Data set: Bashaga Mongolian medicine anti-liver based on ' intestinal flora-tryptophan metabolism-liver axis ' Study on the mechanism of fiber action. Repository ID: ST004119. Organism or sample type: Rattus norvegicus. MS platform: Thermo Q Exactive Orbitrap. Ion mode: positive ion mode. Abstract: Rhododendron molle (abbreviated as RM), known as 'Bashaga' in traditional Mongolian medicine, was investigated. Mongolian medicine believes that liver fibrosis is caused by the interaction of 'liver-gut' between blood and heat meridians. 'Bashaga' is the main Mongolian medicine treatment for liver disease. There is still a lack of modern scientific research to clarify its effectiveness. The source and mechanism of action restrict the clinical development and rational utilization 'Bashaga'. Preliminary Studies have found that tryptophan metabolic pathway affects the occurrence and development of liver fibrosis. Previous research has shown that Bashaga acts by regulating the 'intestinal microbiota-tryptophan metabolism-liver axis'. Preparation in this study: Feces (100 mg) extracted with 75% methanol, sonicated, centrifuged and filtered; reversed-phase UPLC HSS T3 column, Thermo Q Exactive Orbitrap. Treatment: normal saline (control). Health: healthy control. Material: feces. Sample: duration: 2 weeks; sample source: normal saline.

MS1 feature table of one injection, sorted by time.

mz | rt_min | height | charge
248.1490 | 5.87 | 2.5e5 | -
531.2738 | 5.87 | 2.4e5 | -
199.1485 | 5.87 | 2.3e5 | -
217.1954 | 5.87 | 2.2e5 | -
426.4051 | 5.87 | 2.0e5 | -
219.1382 | 5.87 | 1.8e5 | -
515.3359 | 5.87 | 1.7e5 | -
325.2737 | 5.87 | 1.6e5 | -
447.2732 | 5.87 | 1.6e5 | -
498.3071 | 5.87 | 1.5e5 | -
497.3244 | 5.87 | 1.4e5 | -
432.3196 | 5.87 | 1.3e5 | -
488.2469 | 5.87 | 1.3e5 | -
448.2440 | 5.91 | 7.1e5 | -
408.2514 | 5.91 | 7.1e5 | 1
285.2425 | 5.91 | 6.4e5 | -
256.3001 | 5.91 | 4.4e5 | -
804.4584 | 5.91 | 3.4e5 | 1
327.0084 | 5.91 | 2.2e5 | -
321.2579 | 5.91 | 2.0e5 | -
441.2254 | 5.91 | 1.6e5 | -
527.3354 | 5.91 | 1.2e5 | -
399.2899 | 5.91 | 1.1e5 | -
647.5094 | 5.95 | 1.9e6 | 1
401.2326 | 5.95 | 3.8e5 | -
809.4143 | 5.95 | 2.1e5 | -
519.3140 | 5.95 | 1.7e5 | -
418.3318 | 5.98 | 1.9e6 | -
528.3174 | 5.98 | 7.3e5 | 1
200.2281 | 5.98 | 4.1e5 | -
307.2270 | 5.98 | 2.9e5 | -
270.2794 | 5.98 | 2.6e5 | -
532.3693 | 5.98 | 1.7e5 | -
138.0552 | 5.98 | 1.4e5 | -
405.2642 | 5.98 | 1.4e5 | -
140.9959 | 5.98 | 1.3e5 | -
413.2666 | 6.02 | 1.7e6 | 1
266.2845 | 6.02 | 7.0e5 | -
468.3087 | 6.02 | 6.2e5 | 1
343.2636 | 6.02 | 6.0e5 | -
459.3480 | 6.02 | 5.4e5 | -
344.3163 | 6.02 | 5.2e5 | -
337.2525 | 6.02 | 3.8e5 | -
573.3175 | 6.02 | 3.4e5 | 1
289.1799 | 6.02 | 2.5e5 | -
569.3771 | 6.02 | 1.5e5 | -
582.3431 | 6.05 | 1.2e6 | 1
309.2578 | 6.05 | 7.9e5 | -
616.4271 | 6.05 | 7.7e5 | 1
575.4897 | 6.05 | 7.5e5 | 1
505.4119 | 6.05 | 7.4e5 | 1
146.0603 | 6.05 | 7.3e5 | -
407.3023 | 6.05 | 6.5e5 | -
438.2619 | 6.05 | 6.3e5 | -
192.0656 | 6.05 | 5.1e5 | -
457.3682 | 6.05 | 4.4e5 | -
414.2159 | 6.05 | 3.2e5 | -
370.2954 | 6.05 | 3.1e5 | -
228.1204 | 6.05 | 2.8e5 | -
604.3247 | 6.05 | 2.6e5 | -
503.3716 | 6.05 | 2.4e5 | -
564.3333 | 6.05 | 2.2e5 | -
449.3489 | 6.05 | 2.0e5 | -
419.3019 | 6.05 | 1.8e5 | -
472.3502 | 6.05 | 1.3e5 | -
170.9810 | 6.05 | 1.3e5 | -
358.2953 | 6.09 | 1.7e6 | -
439.3570 | 6.09 | 1.0e6 | 1
409.3431 | 6.09 | 8.2e5 | -
421.3463 | 6.09 | 2.9e5 | -
495.1267 | 6.09 | 2.4e5 | -
191.1068 | 6.09 | 2.0e5 | -
479.2369 | 6.09 | 1.2e5 | -
179.1069 | 6.09 | 1.1e5 | -
316.3213 | 6.13 | 1.5e6 | 1
305.2112 | 6.13 | 7.1e5 | -
162.0552 | 6.13 | 6.5e5 | -
208.0607 | 6.13 | 3.7e5 | -
580.3273 | 6.13 | 2.1e5 | -
351.2527 | 6.13 | 1.9e5 | -
295.2271 | 6.16 | 2.1e6 | 1
337.2351 | 6.16 | 1.8e6 | 1
460.2696 | 6.16 | 1.7e6 | -
432.2384 | 6.16 | 1.5e6 | -
119.0859 | 6.16 | 7.5e5 | -
446.2541 | 6.16 | 6.7e5 | -
533.2936 | 6.16 | 5.8e5 | -
347.2218 | 6.16 | 4.5e5 | -
319.1906 | 6.16 | 4.4e5 | -
453.1677 | 6.16 | 4.0e5 | -
346.3317 | 6.16 | 3.2e5 | -
250.1566 | 6.16 | 3.2e5 | -
181.1226 | 6.16 | 2.7e5 | -
401.3055 | 6.16 | 2.2e5 | -
511.3121 | 6.16 | 2.1e5 | -
457.2550 | 6.16 | 2.0e5 | -
307.1902 | 6.16 | 1.3e5 | -
297.2426 | 6.20 | 1.7e6 | -
584.4311 | 6.20 | 7.5e5 | 1
139.0181 | 6.20 | 7.4e5 | -
